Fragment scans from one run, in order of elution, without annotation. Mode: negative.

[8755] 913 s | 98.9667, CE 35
  60.9927(100%)
  59.0134(48%)
  51.6908(24%)
  53.8765(24%)
  70.6412(23%)
  83.1237(23%)
  58.8728(23%)
  50.6633(22%)

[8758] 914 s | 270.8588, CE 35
  151.8709(100%)
  249.0774(88%)
  153.1216(87%)
  60.9031(83%)

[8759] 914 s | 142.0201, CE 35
  59.0135(100%)
  60.0167(20%)
  98.6450(6%)
  53.3542(5%)
  101.3798(5%)
  133.6964(5%)
  130.5918(5%)
  52.1496(5%)
  50.7502(5%)
  106.1712(5%)
  50.9394(5%)

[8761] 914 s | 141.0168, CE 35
  59.0135(100%)

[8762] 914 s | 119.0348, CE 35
  59.0135(100%)

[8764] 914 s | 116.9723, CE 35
  59.0134(100%)
  73.0292(51%)
  96.2580(34%)
  66.5351(34%)
  83.5651(31%)
  60.8366(30%)

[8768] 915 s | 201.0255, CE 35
  59.0135(100%)
  201.0248(16%)
  53.3127(13%)
  55.5124(12%)
  72.3266(11%)
  55.4627(11%)
  119.6995(11%)
  83.2597(11%)
  94.1553(11%)
  87.5438(11%)
  55.7923(10%)
  51.7058(10%)
  61.8871(10%)

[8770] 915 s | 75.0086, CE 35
  75.0082(100%)
  62.5148(35%)
  56.1478(29%)
  51.4232(28%)

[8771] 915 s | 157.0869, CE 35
  59.0135(100%)

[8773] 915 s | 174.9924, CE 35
  59.0135(100%)
  132.9813(18%)
  54.9617(17%)
  60.9069(17%)

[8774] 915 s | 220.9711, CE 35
  59.0134(100%)
  128.8898(38%)
  81.9996(35%)
  55.9937(33%)
  76.9530(32%)
  127.1339(31%)

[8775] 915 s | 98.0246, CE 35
  82.4571(100%)
  54.9831(92%)
  78.7013(82%)
  65.8795(81%)
  66.0909(80%)
  69.1445(78%)
  55.6978(78%)
  54.2196(78%)

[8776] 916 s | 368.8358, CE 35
  345.7943(100%)
  65.9505(94%)
  156.1030(91%)
  319.9457(91%)
  63.0885(85%)
  69.0216(84%)
  90.1219(77%)

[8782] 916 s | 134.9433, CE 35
  59.0135(100%)
  107.0356(60%)
  94.9364(58%)

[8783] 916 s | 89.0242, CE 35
  89.0241(100%)
  56.2345(66%)
  59.0134(62%)
  65.2560(59%)
  84.3934(55%)
  52.7204(54%)
  67.4012(53%)

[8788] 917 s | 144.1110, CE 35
  61.9880(100%)
  54.0247(53%)
  63.9415(46%)
  111.9352(43%)

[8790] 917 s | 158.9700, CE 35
  59.0135(100%)
  61.0176(5%)

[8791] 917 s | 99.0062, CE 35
  60.9928(100%)
  59.0135(53%)
  60.0900(19%)
  76.9816(17%)

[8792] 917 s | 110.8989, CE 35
  59.8591(100%)
  67.0296(99%)
  72.5288(95%)
  55.0373(94%)
  72.2671(94%)
  95.2969(89%)
  53.2741(86%)

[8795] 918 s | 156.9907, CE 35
  59.0135(100%)

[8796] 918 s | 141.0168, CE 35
  59.0135(100%)

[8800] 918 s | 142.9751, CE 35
  59.0135(100%)
  80.9163(6%)

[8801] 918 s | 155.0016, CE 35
  59.0135(100%)

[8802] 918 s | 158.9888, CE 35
  59.0135(100%)
  61.0176(5%)
  60.0168(4%)

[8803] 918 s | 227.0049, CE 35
  59.0135(100%)
  166.9832(24%)
  148.9727(8%)
  85.8645(4%)

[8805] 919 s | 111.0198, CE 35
  111.0196(100%)
  51.3534(53%)
  95.0999(53%)
  97.5245(53%)
  85.4594(52%)
  68.0138(46%)
  74.5571(46%)

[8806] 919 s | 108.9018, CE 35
  89.2822(100%)
  76.0457(89%)
  56.3291(82%)
  68.0273(79%)
  85.2706(72%)
  50.5294(68%)

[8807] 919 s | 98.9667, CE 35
  60.9928(100%)
  59.0134(71%)
  55.5462(22%)
  93.3015(21%)
  83.2281(19%)
  52.3684(19%)
  69.0182(18%)

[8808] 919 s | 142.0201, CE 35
  59.0135(100%)
  60.0168(26%)
  103.9666(6%)
  116.9232(5%)
  80.0022(5%)

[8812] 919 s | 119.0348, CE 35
  59.0135(100%)

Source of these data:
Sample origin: Vibrio cholerae
Acquired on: Thermo Fusion Orbitrap
Sample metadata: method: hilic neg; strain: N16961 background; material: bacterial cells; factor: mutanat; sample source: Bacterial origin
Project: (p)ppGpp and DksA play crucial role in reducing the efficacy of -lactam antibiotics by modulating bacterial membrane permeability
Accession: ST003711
